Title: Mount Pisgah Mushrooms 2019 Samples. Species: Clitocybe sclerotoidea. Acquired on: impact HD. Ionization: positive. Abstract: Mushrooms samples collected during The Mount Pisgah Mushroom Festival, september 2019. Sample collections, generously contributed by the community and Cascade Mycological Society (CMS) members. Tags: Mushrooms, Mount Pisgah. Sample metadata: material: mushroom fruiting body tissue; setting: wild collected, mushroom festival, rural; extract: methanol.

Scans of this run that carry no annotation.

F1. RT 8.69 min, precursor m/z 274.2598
ProductMz	Rel. Int.
274.260	100
256.248	16
254.232	9
88.045	8
102.059	4
148.061	4
205.082	4

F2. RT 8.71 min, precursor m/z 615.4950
ProductMz	Rel. Int.
615.496	100
613.511	5
612.521	3
577.505	3
88.081	2
165.069	2
613.390	2
309.156	2
311.138	2
153.064	2

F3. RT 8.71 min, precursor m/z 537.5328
ProductMz	Rel. Int.
282.265	100
283.268	22
299.294	22
281.281	18
300.297	4

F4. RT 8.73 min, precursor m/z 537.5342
ProductMz	Rel. Int.
282.266	100
283.269	23
299.293	19
281.282	18
300.296	5

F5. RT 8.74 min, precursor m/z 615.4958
ProductMz	Rel. Int.
615.497	100
282.273	8
613.544	6
95.057	4
612.560	4
578.535	4
124.057	4
104.077	4
338.271	3
557.419	3

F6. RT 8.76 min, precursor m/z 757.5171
ProductMz	Rel. Int.
599.502	100
600.505	44
263.220	11
601.511	9
337.263	7
755.595	6
95.055	5
109.074	5
245.210	4

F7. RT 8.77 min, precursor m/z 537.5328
ProductMz	Rel. Int.
282.265	100
281.281	24
283.267	19
299.292	18
256.250	6
537.532	5

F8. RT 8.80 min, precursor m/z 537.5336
ProductMz	Rel. Int.
282.267	100
299.291	24
283.270	19
281.282	18
256.247	10
311.288	9
535.313	6
300.294	5
262.238	4

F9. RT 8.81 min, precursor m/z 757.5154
ProductMz	Rel. Int.
599.502	100
600.505	39
263.224	13
601.506	11
337.262	9
154.987	6
109.074	5
123.090	5
137.106	4
121.074	4
245.206	4

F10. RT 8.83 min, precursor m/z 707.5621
ProductMz	Rel. Int.
707.559	100
641.513	50
607.389	30
642.516	29
663.456	23
551.326	18
495.260	18
552.327	18
664.460	12
283.249	11
608.393	11
496.264	11
547.470	6
705.559	6
704.611	6
337.264	5
377.307	5
284.256	4
118.057	4
439.200	4
479.342	4
339.282	4
667.428	4
300.056	3
163.990	3
704.536	3
333.231	3
383.124	3
88.082	3
409.258	3

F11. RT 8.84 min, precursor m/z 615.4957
ProductMz	Rel. Int.
615.495	100
337.265	5
313.264	4
314.272	3
612.500	3
359.242	3
217.088	2
613.320	2
338.277	2
613.477	2
333.229	2

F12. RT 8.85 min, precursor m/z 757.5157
ProductMz	Rel. Int.
599.501	100
600.507	37
337.263	11
601.508	11
263.223	8
95.055	7
264.224	5

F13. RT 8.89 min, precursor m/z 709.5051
ProductMz	Rel. Int.
641.512	100
642.516	49
599.504	36
607.393	24
551.328	18
495.263	16
663.459	14
608.394	10
707.565	8
573.488	7
547.468	6
643.526	6
163.985	6
496.269	5
337.262	5
263.220	5
552.333	4
569.455	4
123.087	4
664.458	4

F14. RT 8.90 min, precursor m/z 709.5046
ProductMz	Rel. Int.
641.511	100
599.502	90
607.387	73
551.326	59
495.265	51
642.514	45
663.452	45
163.985	42
608.392	28
552.326	21
707.557	20
496.268	16
337.267	15
573.488	15
667.430	12
706.630	11
665.461	10
664.461	10
706.557	9
123.089	9
569.449	9
120.938	9
163.125	8
707.404	8
547.468	8
135.091	7
707.438	7
263.222	7
706.476	7
439.198	7
95.055	7
643.513	7
548.474	7
161.111	6
81.037	6
104.077	6

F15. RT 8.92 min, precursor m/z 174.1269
ProductMz	Rel. Int.
174.127	100
172.110	28
100.081	25
146.051	6
113.030	5
106.034	4

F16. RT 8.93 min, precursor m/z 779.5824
ProductMz	Rel. Int.
779.581	100
184.052	29
499.335	14
621.482	6
599.500	5
181.063	4
500.338	3
478.357	3
95.055	3
477.364	3
777.572	3
122.069	2
777.620	2
641.517	2
622.484	2
263.219	2
719.465	2
501.336	2
776.608	2
479.362	2
600.513	1
105.041	1
88.080	1
719.601	1
133.073	1
501.153	1

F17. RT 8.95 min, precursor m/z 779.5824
ProductMz	Rel. Int.
779.582	100
184.052	24
499.335	21
477.355	7
500.339	6
181.063	6
621.485	6
599.499	6
622.493	3
777.601	2
600.503	2
776.598	2
501.337	2
663.456	2
607.392	2
478.357	2
104.078	1
263.228	1
118.060	1
641.506	1
95.055	1
132.074	1
551.328	1
777.496	1
88.082	1
777.457	1
185.059	1
123.090	1

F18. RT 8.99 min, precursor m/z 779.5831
ProductMz	Rel. Int.
184.052	100
779.583	66
499.339	10
185.056	8
777.606	8
621.489	7
776.586	6
179.962	6
439.219	6
477.355	5
88.080	5
504.243	5
599.508	5
500.341	4
325.200	4
181.060	4
622.489	4

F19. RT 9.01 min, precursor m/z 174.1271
ProductMz	Rel. Int.
174.128	100
100.082	34
172.110	28
97.033	6
135.074	5
158.056	5
91.023	4
118.039	4

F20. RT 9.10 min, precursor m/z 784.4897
ProductMz	Rel. Int.
784.490	100
184.052	68
599.503	11
439.217	10
504.245	9
167.957	7
325.199	6
185.970	6
782.576	5
185.056	4
600.506	4
741.447	4
491.371	3
505.246	3

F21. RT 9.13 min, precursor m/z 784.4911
ProductMz	Rel. Int.
784.490	100
184.052	90
439.217	10
504.241	10
599.503	9
167.957	8
782.575	7
325.200	7
185.970	6
185.054	5
600.507	5
491.369	4

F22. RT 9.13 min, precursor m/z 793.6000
ProductMz	Rel. Int.
793.599	100
513.350	12
184.053	11
790.617	7
599.503	6
514.357	5
621.486	4
791.623	4
195.079	4
491.370	4
515.369	4
493.384	4
611.466	3
600.504	3
789.622	3
735.456	3
492.374	2
109.072	2
494.386	2
337.265	2
516.374	2
622.495	1
613.487	1
264.222	1
197.092	1
612.470	1
123.090	1
338.272	1
263.227	1
95.054	1
175.101	1
763.443	1
155.081	1
576.497	1
601.505	1
173.095	1

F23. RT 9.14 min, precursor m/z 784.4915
ProductMz	Rel. Int.
784.490	100
184.052	100
599.503	12
439.215	10
504.243	10
325.201	8
167.957	8
782.574	7
185.056	7
600.503	5
491.370	5
207.979	5
185.970	4

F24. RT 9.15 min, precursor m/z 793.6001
ProductMz	Rel. Int.
793.598	100
513.352	17
184.052	16
790.624	8
599.500	6
493.381	6
514.356	6
195.080	5
621.486	5
515.365	5
491.366	4
735.459	4
791.626	4
611.465	4
789.616	3
337.266	3
600.506	3
622.489	3
492.372	3
736.460	2
109.072	2
494.384	1
612.473	1
516.363	1
139.087	1
601.504	1
81.038	1
263.220	1
755.627	1
119.059	1
135.090	1
105.038	1
763.438	1
95.055	1
155.085	1
495.393	1

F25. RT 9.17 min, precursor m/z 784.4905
ProductMz	Rel. Int.
184.053	100
784.491	80
504.243	10
599.502	10
439.215	8
325.199	8
185.056	7
782.572	7
207.979	7
167.957	6
185.970	4
600.507	4

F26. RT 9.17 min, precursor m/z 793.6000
ProductMz	Rel. Int.
793.598	100
184.052	18
513.350	13
790.620	8
195.078	7
621.483	6
735.460	5
611.466	5
791.631	5
599.504	5
493.383	5
514.354	4
491.369	4
515.365	3
492.373	3
622.487	2
789.608	2
337.262	2
612.466	2
95.055	2
600.505	2
613.477	1
494.384	1
736.475	1
245.211	1
601.510	1
81.038	1
135.091	1
319.215	1
104.077	1
123.090	1
516.372	1
737.474	1
86.065	1
623.491	1
763.417	1

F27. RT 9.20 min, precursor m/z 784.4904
ProductMz	Rel. Int.
184.052	100
784.490	70
207.978	11
439.217	7
782.574	7
504.243	6
599.504	6
167.957	6
185.056	5
325.200	4

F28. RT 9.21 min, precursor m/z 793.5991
ProductMz	Rel. Int.
793.600	100
184.053	35
513.351	14
611.464	13
790.620	13
735.460	12
621.482	7
195.080	6
612.468	6
791.628	5
514.355	4
736.462	4
599.502	4
789.618	3
491.366	3
600.512	3
515.358	3
613.475	3
493.381	2
207.977	2
737.472	2
492.374	2
263.224	2
536.496	2
109.073	2
283.009	1
337.262	1
655.495	1
791.524	1
86.065	1
622.501	1

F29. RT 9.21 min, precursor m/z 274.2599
ProductMz	Rel. Int.
274.260	100
256.247	20
88.045	7
102.060	5
106.056	5
254.230	4
70.031	4
230.123	4
257.254	3
100.045	3
230.232	3
212.213	2
149.051	2
172.117	2
212.091	2
190.099	2
231.137	2
191.065	2

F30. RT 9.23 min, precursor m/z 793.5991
ProductMz	Rel. Int.
793.600	100
184.052	52
611.464	24
735.458	22
790.624	18
513.351	17
736.462	10
612.467	10
791.625	9
613.480	8
621.485	7
599.496	7
532.466	6
195.080	6
514.350	5
146.958	4
789.622	4
737.471	4
491.368	4
536.503	4
283.005	4
600.506	3
515.367	3
207.977	3
622.484	2
492.371	2
709.447	2

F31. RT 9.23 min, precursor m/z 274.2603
ProductMz	Rel. Int.
274.260	100
256.248	20
88.046	10
230.123	9
106.056	7
230.229	4
102.063	3
257.246	2
254.237	2
148.064	2
212.218	2
231.236	2
272.140	2
172.072	2
187.080	2
123.088	2
107.058	2
149.067	2
272.287	2
189.101	2
204.078	2

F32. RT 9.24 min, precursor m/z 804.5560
ProductMz	Rel. Int.
621.485	100
146.957	95
804.557	79
745.480	67
184.052	52
599.501	47
622.489	38
207.979	34
763.426	30
717.444	29
746.487	27
600.508	14
801.468	11
718.449	9
461.202	9
623.497	9
283.004	9
747.481	7
185.056	7
465.231	7
802.462	7
601.508	7
715.433	6
86.065	6
719.463	5
263.219	5
164.970	5
764.424	5
120.937	4
544.466	4
95.055	4
575.498	4

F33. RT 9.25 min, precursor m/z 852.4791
ProductMz	Rel. Int.
784.492	100
785.493	49
786.493	10
184.052	8
504.243	5

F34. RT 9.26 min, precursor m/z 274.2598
ProductMz	Rel. Int.
274.260	100
256.251	18
230.122	16
148.062	13
106.056	11
88.044	10
254.233	8
212.218	6
214.086	5
124.061	5
230.230	4
231.107	4
272.134	3
105.042	3
102.061	3
272.243	3
257.253	3
150.050	3
70.032	3

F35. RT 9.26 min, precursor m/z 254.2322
ProductMz	Rel. Int.
212.219	100
254.233	24
213.222	16
124.013	14
210.201	10
123.089	10
83.053	8
193.173	8
96.056	7
109.074	7
97.071	6
100.083	6
69.038	6
98.064	6
212.183	6
147.063	5
114.099	4
212.088	4

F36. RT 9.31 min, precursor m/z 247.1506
ProductMz	Rel. Int.
124.060	100
148.063	20
165.091	13
107.031	10
125.063	9

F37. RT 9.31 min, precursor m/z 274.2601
ProductMz	Rel. Int.
274.259	100
256.247	19
106.057	8
102.062	7
88.044	7
254.235	5
257.252	4
230.233	4
70.030	2
230.125	2
146.047	2
272.138	1
212.225	1
71.051	1
189.094	1
118.058	1
149.045	1

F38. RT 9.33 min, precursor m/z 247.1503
ProductMz	Rel. Int.
124.060	100
148.062	26
165.090	12
107.033	8
136.959	6
125.061	6
189.094	4

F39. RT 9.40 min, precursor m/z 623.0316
ProductMz	Rel. Int.
623.032	100
540.001	83
477.983	31
558.014	24
475.990	18
393.962	15
455.983	13
415.966	10
413.969	10
541.004	8
331.943	7
351.951	5
289.929	4
373.956	4

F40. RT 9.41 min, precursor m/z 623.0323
ProductMz	Rel. Int.
623.033	100
540.004	94
477.985	36
558.017	25
475.988	24
393.964	24
455.983	22
415.966	17
413.968	16
331.943	12
541.004	10
457.977	7
351.954	7
478.984	6
289.930	6
559.020	5
291.928	5
395.958	5
184.053	4
269.925	4
353.943	4
373.955	4
